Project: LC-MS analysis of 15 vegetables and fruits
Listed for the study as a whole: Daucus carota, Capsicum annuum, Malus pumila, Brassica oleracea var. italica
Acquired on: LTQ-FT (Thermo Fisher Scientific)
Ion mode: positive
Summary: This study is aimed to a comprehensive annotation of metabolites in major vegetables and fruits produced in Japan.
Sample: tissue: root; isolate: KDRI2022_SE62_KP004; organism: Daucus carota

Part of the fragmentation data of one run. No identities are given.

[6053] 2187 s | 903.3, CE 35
MZ, intensity
271.0, 100
272.0, 14
609.0, 1

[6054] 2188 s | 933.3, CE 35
MZ, intensity
286.0, 10
287.1, 2
301.0, 100
302.1, 16

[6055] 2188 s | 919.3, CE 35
MZ, intensity
287.0, 100

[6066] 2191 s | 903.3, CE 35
MZ, intensity
271.0, 100
565.2, 2

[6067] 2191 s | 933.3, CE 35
MZ, intensity
286.0, 9
287.1, 1
301.1, 100
302.1, 13

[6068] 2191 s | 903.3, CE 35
MZ, intensity
271.0, 100
272.0, 17

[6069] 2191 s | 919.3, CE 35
MZ, intensity
287.0, 100

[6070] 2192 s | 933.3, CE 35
MZ, intensity
286.0, 12
287.0, 8
288.0, 1
301.1, 100
302.0, 59
303.1, 10

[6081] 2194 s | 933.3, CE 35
MZ, intensity
286.0, 8
287.0, 2
301.0, 100
302.1, 13

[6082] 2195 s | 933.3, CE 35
MZ, intensity
286.0, 7
287.0, 5
301.1, 100
302.1, 56
303.1, 13

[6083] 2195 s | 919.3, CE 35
MZ, intensity
287.0, 100
288.0, 15
581.0, 1

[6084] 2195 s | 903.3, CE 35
MZ, intensity
271.0, 100
272.1, 52
273.0, 5
287.1, 1

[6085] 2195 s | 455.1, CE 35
MZ, intensity
185.0, 9
227.1, 2
267.0, 10
269.1, 3
311.1, 18
329.1, 100
353.2, 11
393.2, 57
395.1, 63
437.2, 9

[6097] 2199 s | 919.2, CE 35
MZ, intensity
287.0, 100
288.1, 14

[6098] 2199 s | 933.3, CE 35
MZ, intensity
286.0, 10
287.1, 5
288.1, 1
301.0, 100
302.0, 59
303.0, 7

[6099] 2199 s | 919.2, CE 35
MZ, intensity
287.0, 100
288.1, 63
289.0, 26
465.2, 2

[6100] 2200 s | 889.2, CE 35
MZ, intensity
287.0, 100

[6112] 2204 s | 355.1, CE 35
MZ, intensity
144.9, 3
162.9, 100
193.0, 1

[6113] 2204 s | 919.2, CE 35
MZ, intensity
287.0, 100
288.1, 13

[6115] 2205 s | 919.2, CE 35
MZ, intensity
287.0, 100
288.1, 55
289.0, 7

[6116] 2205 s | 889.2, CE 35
MZ, intensity
287.0, 100

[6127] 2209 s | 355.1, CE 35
MZ, intensity
144.9, 3
162.9, 100

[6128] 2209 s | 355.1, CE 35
MZ, intensity
145.0, 2
146.0, 3
162.9, 77
163.9, 100

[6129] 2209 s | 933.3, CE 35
MZ, intensity
286.1, 11
287.1, 40
301.1, 100
639.2, 2

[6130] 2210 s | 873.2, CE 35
MZ, intensity
271.1, 100

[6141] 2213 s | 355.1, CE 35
MZ, intensity
144.9, 3
162.9, 100

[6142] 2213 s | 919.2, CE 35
MZ, intensity
287.0, 100

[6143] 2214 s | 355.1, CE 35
MZ, intensity
145.0, 3
146.0, 3
162.9, 85
164.0, 100
338.1, 1

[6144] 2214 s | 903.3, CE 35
MZ, intensity
258.0, 1
271.1, 16
286.0, 10
301.1, 100

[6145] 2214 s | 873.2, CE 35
MZ, intensity
271.0, 100

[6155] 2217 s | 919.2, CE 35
MZ, intensity
287.0, 100

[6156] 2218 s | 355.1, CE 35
MZ, intensity
144.9, 3
146.0, 4
162.9, 84
164.0, 100

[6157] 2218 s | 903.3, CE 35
MZ, intensity
271.0, 17
286.0, 9
287.1, 2
301.0, 100

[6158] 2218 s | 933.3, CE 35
MZ, intensity
286.1, 7
287.0, 100
301.0, 62
595.2, 2
639.3, 3

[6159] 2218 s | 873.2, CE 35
MZ, intensity
271.0, 100

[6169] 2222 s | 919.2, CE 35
MZ, intensity
287.0, 100

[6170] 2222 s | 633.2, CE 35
MZ, intensity
290.9, 11
308.6, 11
320.8, 38
338.9, 63
435.2, 12
455.6, 15
467.2, 11
470.9, 100
500.3, 15
503.2, 34
597.0, 14
599.9, 12
614.8, 49
615.6, 31

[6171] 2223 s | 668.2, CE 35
MZ, intensity
287.1, 9
293.2, 18
339.1, 40
440.0, 7
471.0, 16
500.1, 20
500.8, 100
518.4, 17
521.2, 12
585.3, 9
587.1, 19
632.4, 60
633.0, 30
650.3, 15

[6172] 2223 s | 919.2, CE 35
MZ, intensity
287.0, 100
288.0, 64
289.1, 8

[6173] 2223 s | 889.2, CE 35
MZ, intensity
287.1, 100
433.2, 1

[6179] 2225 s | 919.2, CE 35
MZ, intensity
287.0, 100
288.1, 11
581.1, 1

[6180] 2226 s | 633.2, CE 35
MZ, intensity
309.1, 14
320.8, 14
321.8, 4
338.9, 69
429.1, 3
453.3, 13
471.0, 100
500.0, 6
503.2, 28
582.7, 6
587.3, 4
614.1, 16
615.2, 29
616.5, 4

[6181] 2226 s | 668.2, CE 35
MZ, intensity
309.1, 4
338.8, 33
440.0, 21
465.3, 4
470.8, 16
500.0, 27
500.8, 100
518.7, 4
521.1, 14
571.0, 4
587.1, 13
631.7, 20
632.7, 65
650.3, 13

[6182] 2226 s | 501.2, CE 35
MZ, intensity
176.9, 88
194.0, 12
272.2, 16
273.2, 17
303.2, 7
321.1, 8
339.2, 100
371.8, 9
385.3, 20
386.2, 8
388.4, 8
414.3, 7
458.3, 11
483.0, 24

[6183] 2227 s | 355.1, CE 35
MZ, intensity
137.1, 1
144.9, 5
145.9, 2
146.9, 3
162.9, 100
163.9, 55
164.9, 66
177.1, 3
195.0, 1
339.0, 7

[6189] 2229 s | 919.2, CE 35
MZ, intensity
287.0, 100
288.1, 13
463.2, 1

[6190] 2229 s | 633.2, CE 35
MZ, intensity
309.1, 12
320.7, 8
339.0, 49
435.1, 8
453.1, 11
470.9, 100
503.1, 7
528.1, 11
557.0, 11
563.0, 8
565.9, 13
597.1, 8
614.4, 12
615.3, 20

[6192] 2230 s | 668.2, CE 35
MZ, intensity
293.1, 17
338.9, 38
470.9, 14
500.0, 62
500.8, 100
518.7, 9
521.1, 28
571.5, 9
624.4, 8
631.3, 8
632.2, 51
632.8, 84
649.4, 11
650.3, 13

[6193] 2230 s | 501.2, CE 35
MZ, intensity
177.0, 60
207.4, 6
339.1, 100
344.9, 7
348.2, 6
386.1, 23
414.2, 10
420.1, 6
439.2, 25
455.0, 11
463.2, 18
473.3, 10
483.0, 29
492.4, 7

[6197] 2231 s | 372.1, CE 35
MZ, intensity
153.0, 36
209.0, 22
216.7, 31
231.3, 73
272.1, 28
311.1, 58
326.7, 52
327.3, 56
328.2, 44
331.1, 89
336.9, 62
345.2, 25
354.2, 100
355.2, 54

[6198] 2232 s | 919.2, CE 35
MZ, intensity
287.0, 100
288.1, 13
625.2, 1

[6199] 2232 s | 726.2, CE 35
MZ, intensity
312.8, 14
343.2, 41
382.3, 15
400.2, 28
410.4, 29
415.3, 17
460.5, 15
478.3, 22
579.4, 52
664.2, 16
682.8, 20
690.5, 22
707.9, 25
708.8, 100

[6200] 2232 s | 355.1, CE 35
MZ, intensity
145.0, 3
145.9, 1
146.9, 1
162.9, 100
163.9, 52
164.9, 68
195.0, 1
338.9, 2

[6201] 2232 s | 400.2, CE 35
MZ, intensity
163.0, 10
354.9, 100

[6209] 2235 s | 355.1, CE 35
MZ, intensity
144.9, 3
162.9, 100

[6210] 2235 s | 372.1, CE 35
MZ, intensity
202.1, 13
225.9, 16
235.1, 15
239.2, 14
254.0, 24
258.0, 14
265.3, 17
309.5, 36
326.2, 43
327.2, 82
328.3, 17
336.2, 15
354.3, 100
355.1, 42

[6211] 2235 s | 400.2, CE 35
MZ, intensity
163.0, 9
355.0, 100

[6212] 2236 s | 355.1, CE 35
MZ, intensity
144.9, 4
145.9, 2
147.0, 2
163.0, 100
163.9, 48
165.0, 63

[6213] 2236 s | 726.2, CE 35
MZ, intensity
271.2, 2
296.2, 4
343.3, 10
437.5, 3
513.8, 3
514.9, 4
515.9, 9
516.9, 6
572.2, 3
670.8, 3
691.2, 22
707.8, 23
708.4, 7
709.0, 100

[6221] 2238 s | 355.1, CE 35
MZ, intensity
145.0, 4
162.9, 100

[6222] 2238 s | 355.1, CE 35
MZ, intensity
117.0, 1
145.0, 3
145.9, 2
162.9, 87
163.9, 100

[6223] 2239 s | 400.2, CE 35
MZ, intensity
163.0, 10
355.0, 100

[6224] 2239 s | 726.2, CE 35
MZ, intensity
343.2, 5
355.0, 5
415.3, 3
514.6, 3
516.2, 7
517.0, 16
579.6, 2
598.8, 4
678.2, 2
690.5, 2
691.2, 17
706.9, 5
708.0, 30
709.0, 100

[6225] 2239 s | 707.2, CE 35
MZ, intensity
261.1, 1
277.3, 3
295.1, 10
305.0, 2
323.1, 100
341.1, 3
469.0, 5
486.8, 3
497.0, 9
514.0, 5
515.1, 76
689.1, 8

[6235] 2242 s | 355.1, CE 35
MZ, intensity
145.0, 3
162.9, 100

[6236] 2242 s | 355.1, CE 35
MZ, intensity
144.8, 3
146.0, 3
162.9, 84
163.9, 100

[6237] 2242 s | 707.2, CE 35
MZ, intensity
277.1, 1
280.9, 1
295.1, 9
305.1, 1
323.1, 100
341.1, 7
469.1, 3
487.0, 2
497.1, 11
514.4, 10
515.2, 67
682.9, 1
688.7, 7
689.4, 3

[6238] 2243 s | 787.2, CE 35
MZ, intensity
287.1, 100

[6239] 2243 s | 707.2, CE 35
MZ, intensity
283.1, 1
323.1, 3
324.0, 4
325.2, 4
342.8, 2
354.9, 1
407.0, 8
499.0, 3
515.1, 3
517.0, 100
691.1, 29

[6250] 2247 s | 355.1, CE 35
MZ, intensity
144.8, 3
146.0, 3
162.9, 94
164.0, 100

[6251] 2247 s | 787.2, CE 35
MZ, intensity
287.0, 100

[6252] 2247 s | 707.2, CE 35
MZ, intensity
231.0, 1
277.1, 2
295.0, 8
305.0, 4
323.0, 100
341.1, 4
469.0, 3
487.1, 2
497.0, 13
514.5, 19
515.2, 63
544.8, 1
688.3, 1
689.1, 4

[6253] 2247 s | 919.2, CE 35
MZ, intensity
287.0, 100
581.1, 12

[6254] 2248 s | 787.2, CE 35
MZ, intensity
287.1, 100
288.0, 12

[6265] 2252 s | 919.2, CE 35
MZ, intensity
287.0, 100
581.1, 11

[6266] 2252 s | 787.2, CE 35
MZ, intensity
287.0, 100

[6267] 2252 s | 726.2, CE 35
MZ, intensity
271.0, 5
280.0, 6
286.9, 7
310.1, 6
356.2, 4
517.0, 24
517.9, 15
599.8, 11
611.5, 5
638.4, 5
691.0, 11
692.1, 13
708.9, 56
710.0, 100

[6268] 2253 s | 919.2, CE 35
MZ, intensity
287.0, 100
288.0, 13
581.1, 10
582.3, 2

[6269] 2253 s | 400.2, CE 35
MZ, intensity
162.9, 5
164.0, 6
355.1, 26
356.0, 100
383.2, 7

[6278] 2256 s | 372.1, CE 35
MZ, intensity
136.8, 12
191.1, 23
192.3, 26
208.9, 51
210.3, 25
218.4, 11
268.1, 27
284.0, 21
327.2, 26
337.0, 28
345.2, 13
353.0, 12
354.3, 100
355.1, 36

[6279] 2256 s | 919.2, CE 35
MZ, intensity
287.0, 100
581.2, 5

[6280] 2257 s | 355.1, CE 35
MZ, intensity
135.0, 1
144.9, 3
147.0, 2
162.9, 100
163.9, 50
165.0, 62
339.2, 1

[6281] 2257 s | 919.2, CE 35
MZ, intensity
287.0, 100
288.1, 14
581.1, 4
582.3, 1

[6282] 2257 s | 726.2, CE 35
MZ, intensity
271.3, 20
281.0, 11
287.1, 12
415.0, 21
512.3, 11
527.6, 18
539.2, 21
547.3, 15
566.5, 19
638.3, 16
667.2, 12
691.7, 54
708.9, 32
709.7, 100

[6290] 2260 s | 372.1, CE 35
MZ, intensity
112.1, 27
191.1, 48
209.2, 38
210.0, 50
234.0, 17
271.1, 23
284.1, 29
313.2, 45
328.2, 29
331.3, 26
354.5, 100
355.2, 19
363.8, 19
371.8, 40

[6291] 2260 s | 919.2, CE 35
MZ, intensity
287.0, 100
288.1, 13
581.1, 2

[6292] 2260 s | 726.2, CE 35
MZ, intensity
295.7, 8
309.0, 5
372.1, 6
408.2, 12
414.1, 6
446.9, 12
453.1, 13
514.4, 12
584.4, 10
588.4, 12
604.2, 9
666.2, 10
707.3, 28
708.8, 100

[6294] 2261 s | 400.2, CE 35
MZ, intensity
163.0, 9
354.9, 100

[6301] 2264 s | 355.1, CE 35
MZ, intensity
145.0, 3
162.9, 100

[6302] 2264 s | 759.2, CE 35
MZ, intensity
287.1, 20
288.1, 14
303.1, 100
345.1, 5
447.1, 7
459.3, 5
465.1, 61
507.0, 5
543.0, 5
561.1, 8
579.2, 12
597.1, 56
627.1, 32
740.9, 7

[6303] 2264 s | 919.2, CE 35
MZ, intensity
287.0, 100
288.1, 32
289.0, 4
581.1, 1
